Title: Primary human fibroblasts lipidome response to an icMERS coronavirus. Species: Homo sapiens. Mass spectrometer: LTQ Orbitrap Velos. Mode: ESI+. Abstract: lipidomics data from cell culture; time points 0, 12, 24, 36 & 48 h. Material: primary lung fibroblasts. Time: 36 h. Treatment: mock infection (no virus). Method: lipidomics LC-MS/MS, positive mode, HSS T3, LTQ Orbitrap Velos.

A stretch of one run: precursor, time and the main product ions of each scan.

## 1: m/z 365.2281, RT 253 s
Product m/z | Relative
115.035 | 21
124.046 | 16
125.101 | 11
165.062 | 13
184.089 | 12
197.237 | 10
233.256 | 12
251.316 | 12
262.315 | 9
291.050 | 10
302.260 | 87
305.268 | 16
307.221 | 32
319.296 | 24
322.318 | 9
329.231 | 22
347.236 | 100
348.295 | 20

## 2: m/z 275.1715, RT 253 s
Product m/z | Relative
171.092 | 57
172.076 | 62
222.120 | 56
229.157 | 100

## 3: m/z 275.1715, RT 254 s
Product m/z | Relative
59.082 | 87
123.041 | 10
146.945 | 8
169.020 | 6
175.090 | 7
179.166 | 8
183.094 | 8
187.039 | 6
202.156 | 12
202.984 | 7
217.221 | 32
219.058 | 9
227.160 | 8
230.145 | 11
233.217 | 16
240.134 | 15
257.183 | 83
258.193 | 100

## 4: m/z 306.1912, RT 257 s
Product m/z | Relative
114.996 | 11
116.964 | 14
141.067 | 12
169.100 | 46
185.073 | 33
187.025 | 100
187.968 | 12
197.046 | 11
204.985 | 10
228.236 | 13
243.202 | 29
246.993 | 10
259.182 | 23
261.093 | 42
271.204 | 10
288.267 | 27
289.152 | 68
306.188 | 22

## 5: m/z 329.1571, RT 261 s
Product m/z | Relative
122.996 | 9
136.996 | 26
181.051 | 21
183.029 | 23
195.057 | 27
197.080 | 35
251.049 | 6
253.044 | 10
255.137 | 100
269.205 | 10
311.159 | 5

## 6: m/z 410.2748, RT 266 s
Product m/z | Relative
97.035 | 29
99.056 | 13
101.095 | 13
113.101 | 13
115.150 | 13
122.991 | 48
125.046 | 14
131.056 | 13
141.074 | 43
157.062 | 21
215.158 | 14
295.251 | 28
313.301 | 17
329.326 | 79
347.201 | 80
365.335 | 21
392.269 | 100
393.398 | 16

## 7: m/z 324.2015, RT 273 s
Product m/z | Relative
137.953 | 39
139.137 | 42
140.148 | 44
173.124 | 35
193.137 | 66
249.303 | 30
250.287 | 42
251.124 | 89
261.303 | 45
265.198 | 38
267.155 | 49
279.222 | 58
289.273 | 45
292.305 | 50
296.282 | 48
296.982 | 44
306.319 | 100
307.283 | 58

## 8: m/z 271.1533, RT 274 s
Product m/z | Relative
102.091 | 8
123.042 | 3
138.019 | 4
138.065 | 3
139.073 | 11
155.046 | 7
155.069 | 3
157.084 | 3
170.045 | 32
181.083 | 4
183.062 | 8
197.081 | 2
197.115 | 23
211.106 | 2
215.048 | 4
239.102 | 15
253.227 | 3
271.151 | 100

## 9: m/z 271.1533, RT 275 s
Product m/z | Relative
123.038 | 16
137.085 | 12
138.019 | 16
139.079 | 83
155.036 | 14
170.050 | 42
170.997 | 20
181.073 | 18
183.076 | 14
197.066 | 100
207.164 | 13
211.172 | 18
213.101 | 13
235.201 | 12
239.124 | 74
253.162 | 78
254.244 | 15
256.312 | 13

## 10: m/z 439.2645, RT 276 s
Product m/z | Relative
195.110 | 27
211.079 | 15
307.223 | 20
309.146 | 14
319.277 | 19
351.259 | 30
355.178 | 15
363.291 | 36
365.261 | 47
376.209 | 30
379.259 | 54
381.100 | 47
383.412 | 47
393.313 | 18
394.252 | 20
421.317 | 100
422.423 | 16
428.138 | 26

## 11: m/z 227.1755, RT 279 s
Product m/z | Relative
58.064 | 59
111.091 | 5
167.164 | 12
169.062 | 29
180.124 | 5
181.147 | 13
185.090 | 11
191.110 | 16
195.208 | 5
209.108 | 100
210.119 | 21

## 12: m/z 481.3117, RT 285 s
Product m/z | Relative
157.039 | 15
215.111 | 5
353.253 | 5
369.184 | 26
387.195 | 33
400.309 | 4
405.226 | 39
421.283 | 7
423.227 | 100
463.238 | 16

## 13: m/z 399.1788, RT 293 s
Product m/z | Relative
181.084 | 14
193.140 | 46
195.103 | 23
197.130 | 14
251.185 | 17
255.131 | 100
267.150 | 45
299.219 | 11
307.168 | 14
309.157 | 12
311.137 | 31
314.121 | 12
325.088 | 49
339.266 | 24
363.299 | 14
380.666 | 11
381.377 | 66
382.370 | 14

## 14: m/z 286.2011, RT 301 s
Product m/z | Relative
101.086 | 7
123.062 | 7
169.072 | 29
191.131 | 5
197.071 | 12
223.130 | 15
226.209 | 14
232.214 | 7
239.155 | 7
240.231 | 22
241.135 | 44
242.087 | 6
250.130 | 10
251.172 | 27
254.181 | 7
255.177 | 10
268.133 | 100
269.126 | 95

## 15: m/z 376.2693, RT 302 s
Product m/z | Relative
126.114 | 4
138.140 | 5
181.095 | 4
191.072 | 8
192.137 | 6
196.229 | 4
209.093 | 100
210.162 | 22
255.253 | 5
256.271 | 9
295.148 | 4
296.338 | 9
313.210 | 5
314.303 | 12
317.243 | 5
333.281 | 5
359.335 | 23
360.302 | 26

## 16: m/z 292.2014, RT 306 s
Product m/z | Relative
113.011 | 16
126.107 | 7
128.996 | 11
140.084 | 9
153.095 | 8
155.065 | 7
172.149 | 6
208.119 | 7
209.140 | 87
218.014 | 6
229.149 | 11
232.222 | 9
245.216 | 10
247.105 | 88
249.051 | 12
257.250 | 14
274.196 | 100
275.220 | 36

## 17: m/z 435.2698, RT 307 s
Product m/z | Relative
209.033 | 6
213.157 | 15
253.151 | 7
322.962 | 14
325.073 | 7
334.228 | 9
351.157 | 92
361.218 | 6
371.112 | 6
372.347 | 7
375.419 | 7
378.364 | 7
389.301 | 100
390.241 | 7
399.179 | 8
403.333 | 6
417.418 | 22
418.283 | 14

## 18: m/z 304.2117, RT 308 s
Product m/z | Relative
98.966 | 7
123.125 | 6
136.967 | 5
139.046 | 9
169.065 | 7
185.151 | 5
193.077 | 6
211.077 | 10
216.116 | 5
241.145 | 14
245.173 | 6
258.231 | 8
259.142 | 100
269.084 | 6
286.178 | 38
287.147 | 50
288.123 | 5
289.240 | 6

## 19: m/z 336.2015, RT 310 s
Product m/z | Relative
85.036 | 15
99.079 | 13
125.153 | 11
139.087 | 19
145.109 | 9
164.138 | 14
183.174 | 11
193.220 | 14
245.168 | 11
262.315 | 24
273.287 | 45
290.315 | 9
291.185 | 13
292.184 | 15
300.225 | 9
306.364 | 11
318.296 | 100
319.249 | 25

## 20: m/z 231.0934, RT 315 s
Product m/z | Relative
69.043 | 4
96.059 | 5
111.065 | 9
117.109 | 6
121.057 | 5
136.988 | 4
146.945 | 8
151.072 | 9
170.048 | 6
171.049 | 21
174.975 | 53
185.088 | 16
189.137 | 28
195.051 | 20
199.192 | 11
203.107 | 59
213.095 | 100
214.091 | 8

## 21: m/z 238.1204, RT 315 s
Product m/z | Relative
98.096 | 13
156.138 | 100
180.078 | 17
238.120 | 44

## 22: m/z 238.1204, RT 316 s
Product m/z | Relative
156.108 | 100
180.051 | 22
220.180 | 12

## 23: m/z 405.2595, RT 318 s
Product m/z | Relative
111.063 | 11
178.017 | 12
194.921 | 13
251.093 | 10
256.970 | 12
285.169 | 11
287.233 | 10
304.246 | 63
320.053 | 10
324.274 | 11
341.157 | 13
342.233 | 74
345.230 | 21
347.312 | 31
352.204 | 11
360.254 | 34
361.181 | 11
387.160 | 100

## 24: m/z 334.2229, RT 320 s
Product m/z | Relative
95.061 | 19
99.052 | 24
110.020 | 30
112.996 | 95
123.084 | 24
149.149 | 25
179.112 | 19
243.155 | 19
251.174 | 37
260.176 | 27
271.255 | 32
275.018 | 22
278.031 | 29
289.238 | 63
302.984 | 25
304.722 | 28
316.219 | 100
317.374 | 53

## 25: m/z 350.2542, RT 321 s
Product m/z | Relative
97.115 | 13
138.149 | 11
157.138 | 15
168.949 | 11
193.075 | 10
218.234 | 9
248.230 | 9
253.212 | 11
263.234 | 11
269.169 | 17
276.247 | 12
287.202 | 42
292.231 | 72
304.326 | 15
305.280 | 30
307.266 | 11
332.270 | 100
333.245 | 19

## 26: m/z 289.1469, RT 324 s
Product m/z | Relative
88.070 | 17
106.089 | 62
107.123 | 18
170.048 | 7
191.127 | 9
225.182 | 9
227.166 | 19
229.242 | 7
231.130 | 92
232.125 | 10
241.191 | 10
243.248 | 38
245.305 | 9
257.241 | 29
259.270 | 8
261.237 | 16
271.184 | 100
272.207 | 33

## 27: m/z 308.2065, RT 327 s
Product m/z | Relative
99.078 | 35
135.071 | 38
153.190 | 12
180.100 | 13
221.032 | 17
236.077 | 14
245.085 | 15
249.181 | 19
263.104 | 80
264.208 | 14
267.021 | 14
272.079 | 17
273.292 | 27
276.223 | 23
279.105 | 12
280.220 | 15
290.215 | 76
291.250 | 100

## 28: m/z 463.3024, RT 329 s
Product m/z | Relative
171.201 | 25
181.044 | 39
305.222 | 100
327.119 | 88
369.378 | 20
382.160 | 24
403.339 | 21
405.312 | 35
419.339 | 19
420.463 | 21
421.469 | 27
431.274 | 23
433.258 | 18
445.279 | 67
446.235 | 96
447.277 | 61
454.513 | 27
455.484 | 21

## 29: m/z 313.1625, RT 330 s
Product m/z | Relative
123.052 | 25
137.021 | 47
155.058 | 13
165.108 | 23
167.139 | 23
181.073 | 29
197.061 | 95
213.215 | 23
221.127 | 12
225.248 | 43
239.153 | 100
253.229 | 24
254.166 | 15
255.266 | 17
267.267 | 30
277.179 | 12
295.232 | 85
296.180 | 16

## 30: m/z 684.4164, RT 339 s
Product m/z | Relative
341.148 | 17
355.167 | 19
356.171 | 6
359.047 | 4
429.166 | 41
430.134 | 10
640.094 | 5
649.520 | 6
666.246 | 5
667.627 | 100

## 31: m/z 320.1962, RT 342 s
Product m/z | Relative
97.026 | 16
99.067 | 80
101.115 | 17
115.091 | 41
125.102 | 48
139.050 | 37
141.087 | 14
143.160 | 20
157.158 | 45
163.080 | 28
195.212 | 18
207.125 | 16
237.207 | 42
246.221 | 13
257.312 | 15
275.249 | 14
302.215 | 100
303.168 | 68

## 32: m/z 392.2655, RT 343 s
Product m/z | Relative
97.069 | 12
110.977 | 20
112.924 | 27
123.037 | 17
148.940 | 53
149.940 | 17
167.141 | 15
279.012 | 15
280.094 | 43
290.171 | 12
292.191 | 65
293.262 | 12
313.253 | 14
329.101 | 86
347.294 | 19
374.252 | 100
375.297 | 31
376.356 | 12

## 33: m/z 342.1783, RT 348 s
Product m/z | Relative
98.966 | 8
123.100 | 8
165.107 | 7
226.880 | 8
236.185 | 16
253.287 | 15
270.305 | 22
279.252 | 49
282.297 | 22
284.190 | 7
295.369 | 24
297.233 | 100
307.340 | 23
310.327 | 36
324.331 | 79
325.316 | 75
326.162 | 11
327.354 | 18

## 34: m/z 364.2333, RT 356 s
Product m/z | Relative
101.031 | 9
112.979 | 5
237.740 | 4
263.159 | 5
280.222 | 7
287.152 | 6
290.149 | 5
292.240 | 35
301.300 | 14
304.120 | 10
305.206 | 9
317.838 | 4
319.274 | 30
320.272 | 31
321.137 | 5
346.244 | 100
347.239 | 34
355.747 | 7

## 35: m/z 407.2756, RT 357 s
Product m/z | Relative
88.061 | 30
292.306 | 25
293.245 | 5
304.282 | 13
305.203 | 35
306.862 | 6
332.319 | 7
334.337 | 18
344.232 | 29
347.210 | 8
349.434 | 17
361.365 | 12
362.310 | 100
363.441 | 6
371.376 | 7
372.311 | 18
389.326 | 33
390.353 | 38

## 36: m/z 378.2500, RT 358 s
Product m/z | Relative
277.154 | 4
292.202 | 39
332.233 | 7
360.228 | 100

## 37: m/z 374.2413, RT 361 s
Product m/z | Relative
113.082 | 14
123.136 | 16
146.149 | 24
253.199 | 24
254.242 | 15
271.264 | 14
291.223 | 65
292.342 | 30
293.304 | 19
300.301 | 29
311.316 | 100
314.315 | 30
316.226 | 15
328.383 | 30
329.363 | 77
339.208 | 31
356.316 | 92
357.263 | 93

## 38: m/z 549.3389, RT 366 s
Product m/z | Relative
269.303 | 27
372.302 | 40
386.246 | 30
441.202 | 27
444.243 | 19
462.951 | 33
464.354 | 34
475.526 | 20
482.094 | 28
487.270 | 24
489.345 | 50
490.117 | 33
492.132 | 23
522.745 | 33
531.311 | 100
532.331 | 46
540.240 | 20
541.063 | 26

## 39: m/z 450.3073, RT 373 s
Product m/z | Relative
123.103 | 7
125.088 | 8
292.278 | 6
329.253 | 6
330.225 | 6
334.239 | 6
361.126 | 12
365.268 | 5
373.345 | 5
387.288 | 30
392.229 | 100
393.211 | 14
405.305 | 16
406.182 | 5
407.286 | 12
415.397 | 8
432.340 | 46
433.341 | 44

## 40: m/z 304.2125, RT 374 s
Product m/z | Relative
99.080 | 47
113.059 | 100
121.102 | 38
125.097 | 39
130.168 | 34
153.186 | 27
164.931 | 39
211.133 | 82
285.903 | 31

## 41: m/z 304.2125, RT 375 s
Product m/z | Relative
113.053 | 17
127.114 | 11
139.087 | 16
141.115 | 9
185.087 | 10
211.182 | 100
219.113 | 15
220.059 | 8
230.204 | 7
237.111 | 30
241.221 | 13
244.053 | 14
251.188 | 18
269.090 | 33
272.142 | 10
276.233 | 13
286.156 | 77
287.122 | 98

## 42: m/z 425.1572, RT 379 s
Product m/z | Relative
175.033 | 5
233.124 | 8
291.229 | 4
351.210 | 6
365.264 | 7
380.289 | 9
390.269 | 8
407.269 | 11
408.298 | 100

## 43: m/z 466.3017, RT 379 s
Product m/z | Relative
107.967 | 77
113.059 | 9
119.967 | 5
123.080 | 7
134.097 | 5
227.229 | 5
300.061 | 7
381.167 | 100
408.246 | 13
421.241 | 10

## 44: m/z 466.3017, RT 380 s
Product m/z | Relative
157.127 | 4
381.250 | 100
382.229 | 10
393.366 | 5
403.329 | 7
408.283 | 8
419.388 | 8
421.371 | 13
448.385 | 40
449.272 | 42

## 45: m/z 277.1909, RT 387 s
Product m/z | Relative
123.079 | 9
137.097 | 5
149.058 | 14
165.162 | 8
175.141 | 7
180.958 | 8
189.158 | 10
203.199 | 21
205.072 | 21
217.149 | 13
219.143 | 10
221.223 | 12
231.178 | 14
235.219 | 9
245.053 | 12
249.260 | 6
259.151 | 100
260.159 | 5

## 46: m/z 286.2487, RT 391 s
Product m/z | Relative
101.125 | 18
127.027 | 6
159.177 | 6
183.081 | 6
205.147 | 7
211.110 | 17
222.210 | 7
223.246 | 5
227.168 | 7
229.197 | 5
230.088 | 7
233.201 | 9
241.213 | 28
251.236 | 20
259.104 | 21
268.241 | 57
269.147 | 100
270.233 | 6

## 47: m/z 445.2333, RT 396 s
Product m/z | Relative
179.067 | 9
195.184 | 7
239.064 | 6
253.131 | 5
255.190 | 6
269.277 | 9
329.328 | 9
341.104 | 6
357.269 | 8
371.330 | 7
373.224 | 7
382.341 | 6
384.887 | 7
387.390 | 9
400.481 | 7
427.191 | 22
428.335 | 16
429.171 | 100

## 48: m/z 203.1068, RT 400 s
Product m/z | Relative
57.006 | 8
111.996 | 9
113.021 | 9
119.086 | 13
133.070 | 15
142.021 | 13
143.046 | 18
145.121 | 13
147.061 | 19
149.022 | 7
155.156 | 66
157.094 | 37
161.943 | 14
170.126 | 21
175.150 | 49
184.106 | 8
185.079 | 100
186.098 | 13

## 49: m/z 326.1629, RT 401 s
Product m/z | Relative
112.986 | 11
155.097 | 10
175.048 | 17
179.188 | 22
181.172 | 14
183.097 | 16
219.115 | 50
241.965 | 10
243.048 | 74
251.061 | 54
252.216 | 11
266.291 | 41
268.296 | 14
281.240 | 41
294.210 | 20
308.358 | 100
309.224 | 75
311.270 | 9

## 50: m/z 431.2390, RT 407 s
Product m/z | Relative
98.984 | 100
131.008 | 34
167.102 | 7
181.064 | 14
208.953 | 24
210.949 | 13
221.054 | 11
225.144 | 14
253.141 | 9
273.091 | 7
274.099 | 54
275.104 | 7
283.188 | 10
311.088 | 7
311.183 | 9
371.204 | 16
383.213 | 12
384.221 | 73

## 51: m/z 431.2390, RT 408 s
Product m/z | Relative
267.183 | 5
280.950 | 5
311.287 | 8
318.974 | 11
320.963 | 22
342.864 | 7
357.273 | 7
369.245 | 5
371.202 | 7
384.203 | 14
385.294 | 4
386.435 | 6
387.219 | 100
399.419 | 4
413.297 | 10
422.436 | 5

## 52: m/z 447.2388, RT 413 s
Product m/z | Relative
133.876 | 5
153.027 | 4
181.024 | 100
192.085 | 4
289.104 | 95
355.366 | 4
363.024 | 5
366.346 | 4
387.945 | 5
402.238 | 49
429.098 | 5

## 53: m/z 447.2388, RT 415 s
Product m/z | Relative
141.155 | 13
181.078 | 20
289.135 | 100
307.293 | 11
311.201 | 6
345.365 | 7
360.377 | 4
387.316 | 10
388.296 | 6
389.329 | 5
402.421 | 60
429.347 | 16
430.391 | 9
431.169 | 28

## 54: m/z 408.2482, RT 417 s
Product m/z | Relative
292.170 | 100
332.220 | 31
345.252 | 4
360.284 | 14
361.220 | 7
362.229 | 49
363.207 | 40
373.242 | 6
389.330 | 4
390.325 | 14
391.284 | 26

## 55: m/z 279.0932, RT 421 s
Product m/z | Relative
148.988 | 24
167.158 | 5
193.119 | 4
205.057 | 100
219.176 | 5
221.111 | 12
223.057 | 7
233.200 | 6
243.303 | 10
247.113 | 6
261.236 | 70
262.321 | 4

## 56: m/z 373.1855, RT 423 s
Product m/z | Relative
111.063 | 4
169.058 | 10
170.023 | 9
187.035 | 100
188.023 | 90
227.172 | 18
228.096 | 36
311.091 | 4
329.189 | 28
356.324 | 8
357.249 | 10

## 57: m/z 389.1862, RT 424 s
Product m/z | Relative
105.052 | 100
106.047 | 57
106.997 | 12
120.076 | 5
127.062 | 15
128.017 | 11
129.000 | 6
264.150 | 9
265.059 | 17
266.220 | 10
267.183 | 12
281.154 | 6
282.167 | 24
283.190 | 53
329.324 | 8
333.257 | 71
371.309 | 21
372.345 | 13

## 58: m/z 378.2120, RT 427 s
Product m/z | Relative
101.089 | 22
115.078 | 13
140.178 | 6
209.107 | 4
239.246 | 5
277.312 | 6
283.213 | 4
292.298 | 6
293.093 | 4
294.219 | 6
297.262 | 5
301.270 | 44
317.122 | 6
320.310 | 7
332.325 | 5
360.331 | 41
361.233 | 100

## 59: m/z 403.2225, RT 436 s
Product m/z | Relative
128.959 | 5
201.045 | 47
202.066 | 41
203.056 | 39
311.152 | 5
312.168 | 7
313.132 | 17
329.131 | 14
330.181 | 39
331.160 | 100
384.253 | 4
385.216 | 25

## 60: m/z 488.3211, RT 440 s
Product m/z | Relative
321.319 | 29
330.236 | 27
368.256 | 28
371.926 | 28
386.267 | 19
387.230 | 52
401.330 | 74
403.260 | 56
425.308 | 27
428.028 | 68
430.256 | 39
431.264 | 35
443.342 | 24
444.333 | 31
453.365 | 37
470.351 | 69
471.214 | 100
483.278 | 17

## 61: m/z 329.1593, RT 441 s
Product m/z | Relative
98.984 | 100
111.044 | 9
123.042 | 8
123.080 | 5
128.954 | 12
129.053 | 5
136.844 | 5
137.056 | 5
181.083 | 9
197.114 | 8
226.885 | 16
228.138 | 5
245.089 | 16
246.088 | 8
255.121 | 32
283.880 | 5
289.871 | 5
329.164 | 63

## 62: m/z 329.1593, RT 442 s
Product m/z | Relative
129.024 | 7
183.031 | 4
201.057 | 100
251.062 | 7
253.020 | 17
255.142 | 7
311.098 | 33

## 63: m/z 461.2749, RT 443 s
Product m/z | Relative
293.308 | 4
309.068 | 4
331.291 | 5
359.268 | 100
373.129 | 4
375.728 | 7
377.326 | 5
387.256 | 10
401.081 | 6
402.175 | 5
403.291 | 7
443.355 | 35
444.233 | 17
452.943 | 8

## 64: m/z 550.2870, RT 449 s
Product m/z | Relative
287.108 | 92
473.251 | 100
515.333 | 6
533.270 | 32

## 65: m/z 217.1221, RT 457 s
Product m/z | Relative
107.103 | 7
111.109 | 8
121.164 | 7
129.003 | 7
131.069 | 10
132.899 | 10
135.147 | 6
147.144 | 12
149.089 | 14
155.119 | 63
157.159 | 37
159.020 | 9
161.114 | 24
173.170 | 69
175.133 | 17
176.131 | 8
189.147 | 34
199.143 | 100

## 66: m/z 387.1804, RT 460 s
Product m/z | Relative
96.977 | 4
105.016 | 100
119.001 | 6
126.972 | 18
144.996 | 5
187.086 | 72
201.082 | 14
233.070 | 6
241.153 | 38
263.107 | 16
265.121 | 10
281.110 | 47
369.293 | 6

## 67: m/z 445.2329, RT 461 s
Product m/z | Relative
217.149 | 8
253.226 | 6
311.350 | 9
327.204 | 6
363.279 | 8
371.393 | 8
377.330 | 12
385.177 | 7
386.315 | 11
387.122 | 5
400.463 | 8
427.071 | 25
428.288 | 10
429.106 | 100

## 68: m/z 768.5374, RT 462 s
Product m/z | Relative
392.335 | 19
393.323 | 100
398.488 | 27
401.031 | 20
558.476 | 15
588.293 | 18
627.137 | 18
654.123 | 14
667.681 | 36
684.195 | 29
697.530 | 21
725.318 | 28
731.033 | 17
733.547 | 32
746.733 | 20
750.234 | 71
751.583 | 85
759.707 | 37

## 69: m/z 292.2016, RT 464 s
Product m/z | Relative
209.106 | 100
210.058 | 32
218.140 | 8
219.192 | 7
274.230 | 32
275.297 | 14

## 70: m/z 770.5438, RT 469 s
Product m/z | Relative
252.194 | 21
395.379 | 100
463.287 | 32
515.943 | 24
585.686 | 24
635.397 | 21
652.476 | 34
654.237 | 21
685.343 | 57
686.208 | 68
712.567 | 21
713.270 | 36
728.371 | 21
732.214 | 22
738.632 | 28
752.829 | 67
753.635 | 44
761.550 | 36

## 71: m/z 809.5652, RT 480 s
Product m/z | Relative
208.039 | 50
371.176 | 30
433.387 | 58
434.240 | 91
468.194 | 22
477.350 | 22
560.263 | 22
595.245 | 58
666.359 | 40
712.800 | 38
723.914 | 35
747.366 | 29
749.446 | 38
751.046 | 37
764.721 | 30
788.470 | 46
791.393 | 100
792.633 | 58

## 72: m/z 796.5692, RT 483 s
Product m/z | Relative
381.229 | 23
391.266 | 22
398.348 | 63
421.328 | 43
439.425 | 22
530.986 | 34
641.864 | 30
675.395 | 22
689.425 | 52
712.055 | 28
721.540 | 21
736.401 | 69
739.322 | 31
753.219 | 34
753.894 | 23
778.540 | 60
779.341 | 100
784.356 | 58

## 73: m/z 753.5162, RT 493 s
Product m/z | Relative
376.260 | 62
377.263 | 100
378.265 | 53

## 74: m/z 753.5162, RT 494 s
Product m/z | Relative
376.326 | 60
377.311 | 100
378.305 | 62
